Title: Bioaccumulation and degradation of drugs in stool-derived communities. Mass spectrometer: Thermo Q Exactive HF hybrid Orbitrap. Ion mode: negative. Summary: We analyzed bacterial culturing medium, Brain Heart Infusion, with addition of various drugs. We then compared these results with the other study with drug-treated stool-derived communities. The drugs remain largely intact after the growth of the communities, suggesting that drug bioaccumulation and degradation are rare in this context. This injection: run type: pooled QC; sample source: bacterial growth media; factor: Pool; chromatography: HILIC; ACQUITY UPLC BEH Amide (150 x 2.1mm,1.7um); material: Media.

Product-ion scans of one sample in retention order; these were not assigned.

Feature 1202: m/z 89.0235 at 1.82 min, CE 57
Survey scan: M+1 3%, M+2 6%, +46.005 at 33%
<pre>
51.5866   13
56.9188   14
65.2768   16
73.1559   12
77.0282   15
77.4407   14
89.0235   100
</pre>

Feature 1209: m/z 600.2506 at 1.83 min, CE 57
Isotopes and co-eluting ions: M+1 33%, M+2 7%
<pre>
65.1453   65
72.7844   64
73.2698   70
113.6645   88
170.0309   82
600.2472   100
</pre>

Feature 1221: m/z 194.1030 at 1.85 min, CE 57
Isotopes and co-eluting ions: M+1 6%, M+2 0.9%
<pre>
119.1548   81
125.8848   85
164.3096   86
171.6200   100
</pre>

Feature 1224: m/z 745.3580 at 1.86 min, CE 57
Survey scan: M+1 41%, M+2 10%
<pre>
117.1374   84
231.9053   70
281.8915   82
391.7563   77
745.3598   100
</pre>

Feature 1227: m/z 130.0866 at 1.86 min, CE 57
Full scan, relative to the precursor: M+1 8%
<pre>
88.0396   7
130.0865   100
</pre>

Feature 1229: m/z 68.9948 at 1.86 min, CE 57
<pre>
57.5290   6
68.9949   100
</pre>

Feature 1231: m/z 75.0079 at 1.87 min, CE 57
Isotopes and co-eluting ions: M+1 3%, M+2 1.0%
<pre>
72.9922   8
75.0079   100
</pre>

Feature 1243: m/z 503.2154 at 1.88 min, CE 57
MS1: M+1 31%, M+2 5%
<pre>
56.9950   26
127.0511   64
227.1029   42
275.1032   100
</pre>

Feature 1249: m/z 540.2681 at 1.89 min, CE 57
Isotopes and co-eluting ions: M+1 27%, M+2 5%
<pre>
58.9673   41
118.1470   50
295.1348   49
312.1579   100
</pre>

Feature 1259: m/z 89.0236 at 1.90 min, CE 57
<pre>
82.6643   27
89.0234   100
</pre>

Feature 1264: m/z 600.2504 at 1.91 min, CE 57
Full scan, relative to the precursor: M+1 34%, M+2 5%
<pre>
75.8740   65
92.0567   69
150.1662   65
600.2511   100
</pre>

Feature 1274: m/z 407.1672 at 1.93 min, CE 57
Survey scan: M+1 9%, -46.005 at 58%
<pre>
57.5760   21
64.8316   26
70.6735   27
75.5745   21
82.3114   24
89.3059   26
105.9019   23
143.9665   26
198.4245   24
227.1029   100
</pre>

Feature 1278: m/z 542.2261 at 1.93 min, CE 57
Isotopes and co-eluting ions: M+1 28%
<pre>
58.0388   37
83.9142   39
117.0872   40
146.9980   43
227.1035   58
303.8710   40
314.1150   100
319.2914   35
355.2204   38
428.4848   45
</pre>

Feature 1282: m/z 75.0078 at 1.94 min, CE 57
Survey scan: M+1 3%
<pre>
59.1689   5
62.6361   4
67.1536   5
75.0078   100
</pre>

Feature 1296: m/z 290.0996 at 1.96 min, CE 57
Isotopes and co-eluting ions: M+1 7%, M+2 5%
<pre>
61.9450   10
61.9873   100
72.0783   11
80.9642   52
114.0078   12
206.9967   24
227.1030   17
235.9370   14
256.2761   9
</pre>

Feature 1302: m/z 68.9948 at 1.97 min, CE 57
<pre>
68.9948   100
</pre>

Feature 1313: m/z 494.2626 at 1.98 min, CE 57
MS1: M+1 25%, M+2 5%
<pre>
116.0711   28
147.0119   7
166.0612   8
185.1655   8
282.7617   7
494.2624   100
</pre>

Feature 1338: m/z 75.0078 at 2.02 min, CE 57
<pre>
62.7576   7
75.0079   100
</pre>

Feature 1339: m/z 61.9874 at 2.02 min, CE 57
<pre>
61.9874   100
</pre>

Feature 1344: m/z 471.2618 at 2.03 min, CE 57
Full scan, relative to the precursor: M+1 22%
<pre>
52.7426   13
59.6751   14
80.1197   16
90.8213   15
164.2726   18
181.9380   15
210.5169   16
218.5653   17
360.9744   17
471.2635   100
</pre>

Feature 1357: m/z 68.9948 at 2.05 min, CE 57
<pre>
68.9948   100
</pre>

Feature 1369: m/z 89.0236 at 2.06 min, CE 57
<pre>
89.0232   100
</pre>

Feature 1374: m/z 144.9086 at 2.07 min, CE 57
<pre>
54.6801   5
57.1615   5
77.9455   5
79.9562   10
80.9644   100
83.4234   4
84.8382   4
103.4516   4
</pre>

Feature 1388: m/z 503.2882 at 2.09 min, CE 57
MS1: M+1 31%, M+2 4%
<pre>
125.4057   19
141.2170   18
185.7253   17
202.3523   18
291.7501   20
503.2857   100
</pre>

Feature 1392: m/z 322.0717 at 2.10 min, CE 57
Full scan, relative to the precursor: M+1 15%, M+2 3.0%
<pre>
61.9873   100
259.0749   49
310.8739   40
313.0871   30
</pre>

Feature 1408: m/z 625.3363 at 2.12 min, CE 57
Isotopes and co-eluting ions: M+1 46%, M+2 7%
<pre>
71.9227   26
143.8706   27
145.0379   28
190.0439   29
368.2275   36
387.2648   31
428.1539   28
625.3320   100
</pre>

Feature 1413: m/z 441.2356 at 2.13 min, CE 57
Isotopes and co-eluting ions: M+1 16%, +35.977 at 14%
<pre>
77.9228   38
101.0035   38
397.2094   67
441.2361   100
</pre>

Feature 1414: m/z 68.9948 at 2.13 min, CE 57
<pre>
52.5243   5
68.9948   100
</pre>

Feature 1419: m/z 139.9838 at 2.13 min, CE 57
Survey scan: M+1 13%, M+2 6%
<pre>
76.0216   13
95.9337   100
96.9415   6
139.9838   53
</pre>

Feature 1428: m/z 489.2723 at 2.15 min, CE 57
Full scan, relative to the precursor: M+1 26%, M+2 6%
<pre>
58.8958   16
183.1492   21
201.0360   18
489.2732   100
</pre>
